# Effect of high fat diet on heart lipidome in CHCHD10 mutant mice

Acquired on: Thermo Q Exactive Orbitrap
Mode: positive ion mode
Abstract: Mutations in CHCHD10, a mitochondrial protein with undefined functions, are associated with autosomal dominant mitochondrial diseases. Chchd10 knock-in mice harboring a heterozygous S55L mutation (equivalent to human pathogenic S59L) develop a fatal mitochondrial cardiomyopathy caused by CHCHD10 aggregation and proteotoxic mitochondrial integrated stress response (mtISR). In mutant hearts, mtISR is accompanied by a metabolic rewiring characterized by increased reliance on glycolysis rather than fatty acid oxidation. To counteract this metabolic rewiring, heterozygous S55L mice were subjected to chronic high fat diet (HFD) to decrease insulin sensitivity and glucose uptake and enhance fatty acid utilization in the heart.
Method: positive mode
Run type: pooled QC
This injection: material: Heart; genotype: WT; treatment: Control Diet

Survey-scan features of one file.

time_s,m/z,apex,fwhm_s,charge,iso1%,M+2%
301,1035.6374,1.4e6,5,1,74,-
301,1061.6523,1.2e6,6,-,-,-
301,303.6461,7.3e5,5,-,-,-
301,587.3125,7.0e5,9,2,65,-
302,1157.6506,7.9e6,6,1,85,23
304,422.3252,2.2e6,8,-,-,-
304,675.2979,6.3e5,11,-,-,-
305,667.2560,5.2e5,3,-,-,-
306,388.2503,4.7e5,4,-,-,-
307,800.5699,8.2e5,7,-,-,-
307,423.3283,4.6e5,9,-,-,-
307,756.5440,1.3e6,10,1,45,-
308,572.2961,1.2e6,8,-,-,-
310,386.3252,5.5e5,9,-,-,-
311,446.3247,5.0e5,12,-,-,-
313,1135.6675,5.3e6,9,1,59,-
313,712.5187,2.2e6,10,1,47,-
313,332.3299,1.9e6,7,1,23,-
313,337.2723,1.2e6,7,-,-,-
313,340.3199,1.1e6,9,-,-,-
313,1109.6500,1.0e6,13,1,84,-
314,1093.6204,7.7e6,7,1,66,25
314,1115.6028,2.2e6,7,1,59,-
314,1133.6498,1.1e6,7,1,109,-
314,675.4061,9.9e5,9,-,-,-
315,564.2475,4.6e6,11,1,27,14
315,1091.6034,4.2e6,9,1,76,-
315,1037.6533,2.9e6,7,1,57,-
315,668.4926,2.8e6,8,1,37,-
315,1073.5570,2.5e6,9,1,66,-
315,1019.6049,1.9e6,6,1,64,-
315,1061.6522,1.4e6,13,1,62,-
315,1107.5764,1.1e6,6,1,73,-
318,613.3257,7.2e5,5,-,-,-
318,753.4026,5.6e5,7,-,-,-
318,1117.6084,5.5e5,14,-,-,-
320,516.3047,2.9e6,10,1,29,-
320,532.2792,1.6e6,16,1,41,-
320,567.2854,1.3e6,10,-,-,-
320,570.2559,1.0e6,16,-,-,-
321,424.3406,8.8e6,9,1,28,-
321,1063.6683,4.8e6,11,1,64,24
321,624.4655,2.3e6,9,1,53,-
321,1085.6516,6.4e5,9,-,-,-
321,710.5028,6.4e5,20,-,-,-
322,1039.6685,8.3e6,7,1,65,19
322,1045.6218,3.6e6,10,1,79,22
322,1013.6525,1.6e6,7,1,60,-
322,666.4764,8.8e5,7,-,-,-
322,729.4046,7.5e5,9,-,-,-
322,961.6818,5.3e5,6,-,-,-
322,1083.5765,4.2e5,13,1,50,-
324,1090.6853,1.6e6,7,-,-,-
324,1067.6046,1.5e6,11,1,65,-
324,512.3333,1.4e6,10,-,-,-
324,502.3269,9.7e5,9,1,52,-
324,651.4071,9.3e5,9,-,-,-
324,810.5974,7.9e5,7,-,-,-
324,486.3778,5.3e5,9,-,-,-
325,610.3484,6.3e6,9,1,39,-
325,592.3358,3.7e6,9,1,41,7
325,399.2493,2.5e6,9,-,-,-
325,608.3101,2.3e6,9,1,43,-
325,1021.6210,2.1e6,6,1,52,-
325,580.4393,1.9e6,9,-,-,-
325,492.3667,1.4e6,11,1,39,-
325,482.3231,1.4e6,7,-,-,-
325,1049.5565,8.2e5,7,1,57,-
325,1114.6834,7.6e5,6,-,-,-
325,1095.6381,7.3e5,6,-,-,-
325,500.3693,4.6e5,4,-,-,-
327,572.3329,4.7e6,7,1,35,-
327,361.2724,3.6e6,7,1,28,-
327,1027.5748,2.6e6,7,1,55,19
327,1003.5747,1.4e6,6,-,-,-
327,366.3355,1.3e6,7,-,-,-
327,622.4508,7.1e5,16,-,-,-
327,1043.6039,6.7e5,6,-,-,-
328,554.2861,9.0e6,7,1,29,6
328,524.2732,4.7e6,8,1,29,-
328,452.2755,2.8e6,8,1,24,-
328,540.2479,1.6e6,8,1,20,-
328,536.4147,1.0e6,8,1,27,-
328,576.2681,9.7e5,8,1,25,-
328,546.2557,6.0e5,7,-,-,-
328,876.7976,4.7e5,10,1,54,-
328,413.2668,4.4e5,7,-,-,-
331,465.4042,1.9e6,10,1,34,-
331,639.3418,1.4e6,10,1,37,-
331,326.3769,9.0e5,9,-,-,-
331,578.4247,5.6e5,13,-,-,-
332,282.2781,7.6e6,9,1,21,-
332,300.2887,4.8e6,9,1,18,-
332,281.2941,1.0e6,7,1,26,-
332,492.3865,4.3e5,6,-,-,-
334,337.2724,2.0e6,9,1,23,-
334,303.2309,1.5e6,9,1,25,-
334,593.2995,1.4e6,10,1,33,-
334,573.3017,9.2e5,9,-,-,-
334,1019.6046,6.7e5,6,-,-,-
334,675.4441,5.5e5,9,-,-,-
334,1077.6219,5.5e5,4,-,-,-
334,604.2899,5.2e5,7,-,-,-
334,430.3516,4.8e5,18,-,-,-
335,468.3670,7.3e6,11,1,27,-
335,528.3075,4.3e6,7,1,35,-
335,1061.6503,2.8e6,6,1,55,-
335,586.3479,1.9e6,9,1,35,-
335,470.3839,1.3e6,9,1,40,-
335,598.3477,1.1e6,7,1,44,-
335,548.3331,1.1e6,7,1,29,-
335,997.6212,1.0e6,7,1,36,-
335,651.4068,9.7e5,7,-,-,-
335,502.3265,9.6e5,11,-,-,-
335,1047.6336,7.4e5,6,-,-,-
335,729.4040,5.7e5,9,-,-,-
335,387.2880,4.6e5,6,-,-,-
335,862.5524,4.3e5,7,-,-,-
337,313.2728,6.7e5,7,-,-,-
338,450.3565,2.1e6,7,1,24,-
338,530.2859,2.0e6,7,1,29,-
338,569.3024,9.3e5,13,-,-,-
338,295.2259,7.2e5,15,-,-,-
338,550.2879,4.8e5,9,-,-,-
339,474.3569,8.1e5,13,-,-,-
339,504.3057,7.9e5,7,1,28,-
341,284.3302,3.1e6,8,1,19,-
341,481.2699,7.4e5,7,-,-,-
341,392.3123,6.1e5,10,-,-,-
341,459.2873,5.7e5,8,-,-,-
341,352.3198,5.3e5,28,1,26,-
341,394.3280,5.0e5,6,-,-,-
341,619.3152,4.5e5,10,-,-,-
341,329.2247,4.2e5,7,-,-,-
342,581.3067,1.7e6,8,1,25,-
342,584.3099,1.5e6,8,1,33,-
342,599.3172,1.4e6,8,1,29,-
342,1089.6839,7.8e5,7,1,77,-
342,621.2997,6.0e5,7,1,37,-
342,372.3460,5.0e5,8,-,-,-
344,608.3094,5.8e6,9,1,33,11
344,562.3489,1.5e6,13,1,36,-
344,511.3021,1.5e6,7,1,28,-
344,1139.7010,9.0e5,6,1,72,-
344,493.2910,6.0e5,7,-,-,-
344,758.0266,4.9e5,6,-,-,-
344,1115.6998,4.8e5,6,-,-,-
345,339.2883,5.4e6,9,1,20,-
345,500.2733,2.3e6,9,1,30,-
345,533.2834,1.1e6,9,1,44,-
345,298.3458,1.1e6,9,-,-,-
345,516.2489,4.7e5,7,-,-,-
347,645.3315,2.0e6,9,1,33,7
347,556.3021,8.4e5,7,1,27,-
347,618.3510,7.5e5,7,1,28,-
347,800.5702,6.6e5,7,1,48,-
348,485.2862,7.9e6,7,1,25,5
348,467.2757,7.6e6,7,1,22,4
348,313.2727,7.1e6,7,1,20,2
348,507.2684,5.1e6,7,1,22,5
348,449.2649,3.5e6,7,1,22,5
348,529.2504,1.0e6,9,1,24,-
348,523.2428,9.9e5,7,1,23,-
348,595.3164,7.4e5,10,-,-,-
348,991.5463,5.3e5,6,-,-,-
348,667.3137,5.2e5,9,1,38,-
348,494.3826,4.6e5,10,1,40,-
349,508.3386,8.1e6,10,1,28,5
349,756.5444,1.1e6,9,1,40,-
349,370.3305,8.4e5,28,-,-,-
349,515.3827,7.4e5,9,1,30,-
352,302.3045,4.2e6,9,1,18,-
352,598.3488,1.1e6,9,1,32,-
352,284.2939,1.0e6,9,1,21,-
354,712.5185,1.8e6,9,1,43,8
354,566.2634,1.4e6,7,1,30,7
354,504.3074,1.0e6,9,1,26,-
354,572.2714,7.8e5,9,1,36,-
354,1055.6061,6.9e5,7,1,50,-
354,299.3048,4.3e5,7,-,-,-
355,550.2890,4.7e6,9,1,32,6
355,387.2883,1.6e6,9,1,26,-
355,504.3430,1.4e6,7,1,30,-
355,372.3461,1.3e6,9,1,23,-
357,476.3725,2.0e6,7,1,30,-
357,668.4925,1.9e6,9,1,40,8
357,705.4042,9.6e5,7,1,32,-
357,1023.6378,6.8e5,6,1,61,-
357,1045.6207,6.4e5,6,1,43,-
357,493.2914,6.1e5,9,1,32,-
358,534.2943,7.6e6,9,1,28,-
358,342.3357,1.7e6,9,1,21,-
358,270.3147,1.5e6,9,1,16,-
358,991.6695,1.3e6,6,1,55,-
358,776.5710,5.4e5,9,1,39,-
360,450.3566,3.3e6,10,1,30,5
360,368.3150,1.2e6,11,1,25,-
360,319.2235,6.4e5,9,1,18,-
360,297.2416,6.0e5,11,1,24,-
360,350.3043,5.5e5,11,-,-,-
360,390.2966,5.4e5,9,1,24,-
360,329.2100,4.7e5,7,-,-,-
361,624.4664,1.9e6,8,1,29,-
361,506.3595,7.2e5,7,1,34,-
361,461.3035,5.2e5,7,-,-,-
361,483.2852,4.9e5,7,-,-,-
362,594.3516,1.9e6,8,1,35,34
362,256.2991,1.4e6,8,1,20,-
362,610.3261,8.7e5,8,1,37,83
362,610.3695,8.4e5,8,1,27,35
362,316.2838,7.7e5,7,-,-,-
362,732.5447,6.3e5,8,1,47,-
364,360.3614,6.3e5,7,1,32,-
364,556.3020,5.7e5,6,-,-,-
365,368.3512,4.1e6,8,1,27,-
365,580.4404,1.7e6,7,1,42,-
365,567.3535,6.0e5,6,-,-,-
366,504.3432,1.7e6,9,-,-,-
366,551.3797,1.6e6,6,-,-,-
366,731.4196,1.4e6,6,-,-,-
366,528.3913,1.2e6,7,-,-,-
366,688.5184,7.6e5,9,1,39,-
366,606.3065,4.7e5,6,-,-,-
368,1065.6823,3.5e6,7,1,62,-
368,570.4550,5.4e5,16,-,-,-
369,1039.6660,9.3e6,6,1,59,23
369,580.3596,2.6e6,16,1,26,-
369,462.2969,2.0e6,7,-,-,-
369,1055.6400,1.8e6,6,1,80,-
369,536.4146,1.1e6,10,-,-,-
369,644.4926,8.1e5,10,-,-,-
371,454.2907,1.3e6,7,-,-,-
371,414.3570,8.4e5,13,-,-,-
372,1029.6249,7.8e6,9,1,52,30
372,1014.1533,3.2e6,6,-,-,-
372,1018.1284,2.0e6,6,1,51,-
372,1003.1601,1.7e6,7,-,-,-
372,515.3119,1.6e6,7,2,87,-
372,939.6974,1.3e6,7,1,37,-
372,580.2914,1.1e6,10,-,-,-
374,478.3275,5.1e6,10,1,48,-
374,765.9850,3.6e6,9,2,67,-
374,965.7135,1.6e6,10,-,-,-
374,1026.6575,1.1e6,11,-,-,-
374,1067.6952,1.1e6,18,1,97,-
375,452.3721,6.9e6,8,1,31,-
375,471.3864,5.6e6,13,1,19,-
375,530.3224,2.2e6,7,-,-,-
375,586.3067,1.0e6,8,-,-,-
377,594.3743,1.6e6,13,-,-,-
377,600.4657,1.5e6,8,-,-,-
377,450.3574,4.6e5,14,-,-,-
378,1046.7104,7.0e6,7,1,45,16
378,1023.7238,1.4e6,7,-,-,-
378,1062.6840,7.0e5,6,-,-,-
379,1057.7879,9.4e6,6,1,53,18
379,567.3535,8.4e6,8,1,29,9
379,1079.7707,1.6e6,7,1,71,-
379,1056.7810,1.2e6,6,-,-,-
379,527.3845,1.1e6,8,-,-,-
379,346.3322,9.6e5,7,-,-,-
379,1088.6978,9.3e5,4,1,84,-
379,620.3904,7.8e5,8,-,-,-
379,566.3466,7.6e5,10,-,-,-
379,1076.7592,6.9e5,4,-,-,-
381,1065.6826,5.5e6,7,1,52,-
381,1072.7263,5.0e6,7,1,59,20
381,286.3096,2.9e6,8,1,16,-
381,504.3421,2.1e6,7,1,44,-
381,1049.7367,1.9e6,7,-,-,-
381,595.3158,1.8e6,10,1,33,-
381,1069.7143,1.1e6,6,1,76,-
381,339.2882,9.6e5,6,-,-,-
381,1081.6550,9.1e5,6,-,-,-
381,653.4224,9.0e5,8,-,-,-
382,1004.6641,1.1e6,8,-,-,-
382,556.4402,1.0e6,11,1,51,-
382,487.3204,6.9e5,7,-,-,-
382,357.2560,6.4e5,6,-,-,-
382,612.3226,5.5e5,7,-,-,-
382,1001.6526,4.6e5,6,-,-,-
384,975.6383,4.1e6,7,1,64,18
384,997.6204,3.1e6,7,1,58,19
384,522.3873,2.5e6,10,-,-,-
384,436.2809,1.9e6,8,1,32,-
384,982.6821,1.8e6,7,1,49,-
384,949.6222,1.5e6,8,1,55,-
384,971.6048,1.4e6,8,1,37,-
384,731.4196,1.0e6,11,-,-,-
384,677.4596,5.3e5,7,-,-,-
384,341.1077,4.8e5,6,-,-,-
385,476.2736,6.9e6,10,1,23,-
385,907.5759,2.9e6,7,1,50,-
385,313.2727,1.7e6,8,1,20,-
385,929.5576,1.4e6,7,1,35,-
385,598.3845,1.1e6,7,1,30,-
385,463.1293,8.1e5,7,-,-,-
385,667.3734,7.7e5,8,1,31,-
385,480.1566,7.4e5,7,-,-,-
385,371.1003,7.0e5,6,-,-,-
385,485.3038,5.5e5,6,-,-,-
385,414.3567,5.4e5,8,-,-,-
385,445.1191,5.4e5,7,-,-,-
385,730.5286,5.3e5,7,-,-,-
385,951.5387,5.1e5,5,-,-,-
385,606.3741,4.4e5,18,-,-,-
385,507.2852,4.3e5,7,-,-,-
386,621.3317,3.1e6,11,1,32,-
386,512.4147,1.5e6,8,1,26,-
386,492.2477,1.2e6,8,1,25,-
386,498.2554,1.0e6,8,1,22,-
386,497.4015,5.2e5,12,-,-,-
386,646.4063,4.6e5,11,1,51,-
388,643.3131,8.8e5,11,1,23,-
388,608.3899,8.0e5,10,1,29,-
388,420.3312,6.2e5,72,-,-,-
388,705.4043,4.8e5,12,-,-,-
388,686.5029,4.5e5,10,-,-,-
388,372.2888,4.4e5,7,-,-,-
389,638.4378,5.3e5,8,1,34,-
390,564.3648,1.8e6,10,1,37,-
390,666.4321,1.6e6,8,1,38,13
390,940.6353,1.3e6,6,1,47,18
390,478.3881,1.1e6,8,1,34,-
390,622.4064,1.0e6,8,1,43,-
390,309.3255,9.9e5,8,1,25,-
390,962.6172,6.2e5,7,1,43,-
390,408.2860,4.5e5,7,-,-,-
390,392.3122,4.2e5,10,-,-,-
392,509.3332,8.3e6,7,1,24,4
392,538.3489,6.1e6,8,1,28,-
392,486.3450,4.1e6,8,-,-,-
392,540.3650,3.3e6,8,1,31,7
392,973.6950,3.2e6,7,1,56,17
392,525.3075,2.5e6,7,-,-,-
392,346.3323,1.3e6,7,-,-,-
392,995.6766,1.2e6,6,1,51,-
392,1008.6966,1.2e6,7,1,58,-
392,469.3408,1.2e6,10,1,25,-
392,531.3149,9.8e5,7,-,-,-
392,1030.6799,8.4e5,7,1,48,20
392,933.5909,6.4e5,8,1,57,-
392,562.3464,5.5e5,8,-,-,-
392,546.3551,4.9e5,13,-,-,-
392,513.3348,4.5e5,7,-,-,-
393,966.6501,6.5e6,7,1,48,15
393,336.3251,5.8e6,10,1,20,2
393,376.3176,2.4e6,8,1,23,-
393,988.6315,1.9e6,8,1,60,19
393,468.3886,1.3e6,10,1,35,-
393,392.2918,1.1e6,8,1,38,-
393,1001.6495,8.7e5,7,1,57,-
393,319.2987,8.3e5,8,1,30,-
393,642.4769,7.3e5,8,1,48,-
393,1023.6342,5.9e5,7,1,56,-
393,1010.6138,5.4e5,6,1,39,-
393,586.3267,5.0e5,11,1,29,-
393,965.6439,4.9e5,4,-,-,-
393,440.3724,4.7e5,18,1,39,-
393,508.3266,4.6e5,8,-,-,-
393,872.5610,4.3e5,18,-,-,-
395,502.2890,8.5e6,10,1,25,5
395,959.6056,3.6e6,7,1,57,17
395,518.2645,2.6e6,8,1,29,-
395,462.2968,1.6e6,8,1,28,-
395,339.2885,1.3e6,10,1,25,-
395,981.5851,1.1e6,8,1,52,26
395,524.2712,9.2e5,11,-,-,-
395,648.4220,7.2e5,11,1,43,-
396,518.2997,3.2e6,8,1,29,-
396,1109.6599,8.6e5,7,1,49,-
396,1087.6767,7.8e5,7,1,63,-
396,959.6438,7.5e5,4,-,-,-
396,981.6314,6.2e5,6,-,-,-
397,502.3253,7.9e6,8,1,28,5
397,1080.6334,1.6e6,8,1,49,25
397,1102.6128,1.4e6,8,1,55,26
397,975.6797,7.8e5,5,1,65,-
397,959.6839,7.4e5,5,1,52,-
397,565.3127,6.5e5,10,1,37,-
397,870.5472,5.8e5,25,1,63,-
397,618.3602,4.8e5,7,1,40,-
397,348.0696,4.3e5,63,-,-,-
399,623.3152,5.3e6,10,1,27,7
399,341.3041,2.7e6,8,1,24,-
399,536.3698,2.5e6,10,1,24,7
399,639.2874,1.0e6,8,1,27,-
399,598.4510,6.6e5,8,1,36,-
399,312.3616,5.4e5,11,1,30,-
399,647.3476,5.0e5,10,-,-,-
400,714.4669,5.0e6,8,1,49,11
400,645.2972,1.0e6,8,1,37,-
400,636.4221,5.9e5,11,1,48,-
401,597.3322,1.2e6,10,1,27,4
401,424.3622,9.3e5,10,1,31,-
401,735.3964,9.1e5,8,1,48,-
401,719.4221,7.9e5,8,1,49,-
401,668.4928,5.1e5,8,1,34,-
403,682.3625,7.3e6,8,1,40,9
403,738.4239,6.7e6,8,1,41,11
